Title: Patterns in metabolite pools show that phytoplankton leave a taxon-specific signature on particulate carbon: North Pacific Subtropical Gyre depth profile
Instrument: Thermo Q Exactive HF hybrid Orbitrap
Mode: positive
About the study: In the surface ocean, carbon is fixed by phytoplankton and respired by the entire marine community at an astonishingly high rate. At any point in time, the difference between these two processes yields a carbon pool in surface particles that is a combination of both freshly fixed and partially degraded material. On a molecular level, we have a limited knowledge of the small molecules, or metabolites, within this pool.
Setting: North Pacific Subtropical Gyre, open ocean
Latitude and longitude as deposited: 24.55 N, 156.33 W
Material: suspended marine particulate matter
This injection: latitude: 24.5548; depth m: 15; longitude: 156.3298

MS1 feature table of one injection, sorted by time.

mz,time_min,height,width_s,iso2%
241.216,0.05,5.5e4,4,-
214.152,0.06,2.3e5,2,-
214.030,0.06,1.2e5,1,-
214.025,0.06,1.1e5,1,-
145.122,0.06,6.2e4,4,-
239.237,0.06,2.2e5,4,-
120.056,0.07,6.8e5,2,-
125.071,0.07,5.4e5,18,-
150.103,0.07,4.6e5,4,-
164.118,0.07,4.5e5,2,-
137.082,0.07,4.0e5,30,-
98.048,0.07,2.9e5,2,-
139.074,0.07,1.9e5,1,-
154.061,0.07,1.8e5,2,-
121.065,0.07,1.8e5,1,-
109.040,0.07,1.8e5,1,-
137.095,0.07,1.1e5,1,-
194.129,0.07,8.0e4,1,-
178.134,0.07,8.0e4,2,-
113.035,0.07,7.7e4,2,-
221.043,0.07,5.3e4,1,-
155.118,0.07,5.5e4,4,-
139.988,0.09,7.1e5,1,-
156.991,0.09,6.7e5,1,-
158.986,0.09,2.4e5,1,-
213.077,0.09,2.0e5,12,-
153.114,0.09,1.7e5,10,-
184.043,0.09,1.5e5,7,-
184.540,0.09,1.0e5,5,-
217.120,0.09,7.6e4,1,-
210.059,0.09,8.1e5,6,-
97.077,0.09,7.6e5,30,-
197.103,0.09,5.8e5,9,-
138.066,0.09,5.5e5,15,-
111.056,0.09,4.0e5,16,-
226.053,0.09,3.9e5,6,-
136.087,0.09,3.0e5,13,-
167.093,0.09,2.7e5,4,-
165.983,0.09,2.6e5,7,-
169.108,0.09,2.3e5,3,-
163.098,0.09,2.0e5,5,-
141.102,0.09,1.4e5,5,-
97.040,0.09,1.3e5,17,-
135.067,0.09,1.2e5,4,-
134.071,0.09,9.3e4,12,-
194.104,0.09,9.0e4,3,-
131.534,0.09,8.2e4,1,-
224.037,0.09,8.1e4,3,-
164.082,0.09,7.3e4,5,-
303.884,0.09,6.2e4,3,-
153.066,0.09,6.1e4,28,-
193.109,0.09,6.0e4,3,-
124.051,0.10,3.7e5,5,-
149.082,0.10,3.6e5,3,-
168.113,0.10,2.1e5,17,-
165.077,0.10,8.7e4,3,-
150.066,0.10,8.7e4,3,-
177.077,0.10,5.7e4,3,-
100.040,0.12,7.2e5,29,-
127.087,0.12,7.0e5,30,-
154.098,0.12,3.7e5,6,-
151.098,0.12,3.1e5,3,-
129.102,0.12,2.9e5,29,-
143.082,0.12,2.6e5,30,-
156.077,0.12,2.6e5,30,-
153.077,0.12,2.1e5,6,-
166.098,0.12,1.9e5,20,-
155.082,0.12,1.7e5,29,-
184.108,0.12,9.6e4,29,-
231.088,0.12,8.7e4,4,-
177.114,0.12,8.0e4,5,-
214.054,0.12,7.5e4,2,-
248.051,0.12,5.9e4,8,-
136.051,0.12,5.9e4,4,-
153.102,0.12,5.4e4,28,-
121.076,0.12,5.2e4,2,-
146.129,0.12,6.8e4,26,-
171.076,0.12,6.5e4,28,-
142.134,0.12,5.3e4,28,-
108.045,0.13,9.4e4,15,-
94.006,0.14,5.9e4,10,-
238.130,0.14,5.7e4,28,-
101.060,0.14,3.9e5,17,-
97.065,0.14,3.8e5,17,-
174.953,0.15,1.2e5,26,-
171.102,0.15,7.8e4,4,-
221.154,0.15,6.0e4,23,-
172.956,0.15,3.8e5,26,-
113.060,0.16,3.3e5,33,-
163.071,0.16,1.9e5,29,-
93.070,0.16,9.8e4,20,-
214.115,0.16,8.7e4,27,-
142.159,0.16,5.8e4,13,-
115.076,0.16,6.4e5,13,-
129.091,0.16,5.4e5,13,-
95.086,0.16,3.4e5,22,-
139.112,0.16,3.1e5,19,-
135.044,0.16,5.5e4,23,-
143.107,0.18,4.8e5,16,-
93.022,0.18,2.8e5,11,-
175.071,0.18,7.7e4,29,-
183.081,0.18,6.6e4,19,-
99.081,0.18,6.6e5,15,-
113.096,0.18,4.4e5,15,-
125.096,0.18,4.1e5,17,-
127.076,0.18,2.6e5,24,-
107.086,0.18,1.9e5,20,-
103.095,0.18,1.2e5,16,-
111.081,0.19,3.3e5,14,-
157.122,0.19,2.9e5,22,-
153.127,0.19,1.6e5,24,-
109.065,0.19,1.1e5,20,-
162.969,0.19,5.5e4,12,-
190.119,0.19,5.2e4,28,-
171.138,0.19,2.6e5,27,-
125.060,0.19,1.3e5,29,-
519.139,0.19,9.7e4,26,-
171.102,0.19,9.6e4,3,-
170.027,0.20,5.9e5,4,-
151.098,0.20,5.2e5,1,-
136.062,0.20,5.2e5,1,-
100.051,0.20,4.7e5,13,-
123.067,0.20,2.8e5,1,-
127.050,0.20,2.4e5,30,-
274.122,0.20,2.3e5,2,-
126.078,0.20,2.3e5,2,-
142.061,0.20,2.0e5,24,-
165.077,0.20,1.3e5,1,-
139.062,0.20,1.2e5,4,-
108.056,0.20,1.1e5,4,-
202.053,0.20,1.0e5,3,-
141.127,0.20,1.0e5,27,-
133.065,0.20,6.6e4,15,-
213.283,0.20,6.4e4,3,-
214.901,0.20,6.2e4,3,-
169.097,0.20,5.8e4,9,-
200.147,0.20,5.8e4,2,-
213.925,0.20,5.4e4,2,-
107.050,0.20,5.4e4,8,-
127.112,0.21,3.4e5,17,-
151.112,0.21,1.5e5,21,-
215.164,0.21,1.1e5,19,-
137.060,0.21,1.1e5,29,-
170.129,0.21,8.0e4,29,-
118.098,0.21,6.8e4,28,-
161.117,0.21,8.6e4,18,-
139.075,0.22,2.0e5,27,-
102.055,0.23,8.1e5,30,-
180.159,0.23,8.1e5,1,-
94.066,0.23,6.6e5,17,-
144.077,0.23,6.5e5,1,-
107.071,0.23,5.9e5,21,-
245.096,0.23,5.9e5,2,-
102.067,0.23,5.2e5,1,-
115.087,0.23,4.5e5,29,-
116.107,0.23,4.2e5,14,-
128.082,0.23,3.9e5,29,-
145.061,0.23,3.0e5,29,-
130.061,0.23,2.6e5,29,-
114.030,0.23,2.6e5,10,-
117.103,0.23,2.2e5,24,-
112.076,0.23,2.0e5,30,-
273.127,0.23,1.9e5,1,-
96.045,0.23,1.9e5,17,-
124.040,0.23,1.7e5,7,-
114.055,0.23,1.7e5,30,-
168.077,0.23,1.5e5,30,-
142.123,0.23,1.3e5,28,-
143.070,0.23,1.2e5,29,-
144.102,0.23,1.2e5,13,-
159.102,0.23,1.2e5,3,-
135.102,0.23,1.2e5,3,-
141.077,0.23,1.1e5,8,-
127.062,0.23,1.1e5,2,-
134.064,0.23,1.1e5,27,-
171.102,0.23,1.1e5,6,-
104.046,0.23,1.1e5,3,-
95.019,0.23,9.2e4,13,-
173.092,0.23,8.4e4,29,-
145.122,0.23,7.9e4,21,-
149.060,0.23,7.3e4,27,-
136.076,0.23,6.4e4,22,-
144.113,0.23,4.0e5,10,-
133.061,0.23,3.0e5,30,-
141.091,0.23,2.5e5,28,-
106.050,0.23,2.4e5,31,-
155.093,0.23,1.7e5,29,-
169.122,0.23,1.6e5,27,-
122.060,0.23,8.0e4,29,-
155.143,0.23,6.7e4,26,-
160.072,0.23,5.8e4,28,-
122.045,0.23,5.4e4,30,-
123.117,0.24,1.4e5,26,-
111.117,0.25,2.3e5,25,-
109.102,0.25,3.2e5,28,-
131.045,0.25,1.6e5,29,-
137.096,0.25,6.7e4,28,-
183.175,0.25,5.5e4,27,-
185.103,0.26,6.2e4,28,-
114.067,0.26,7.4e5,29,-
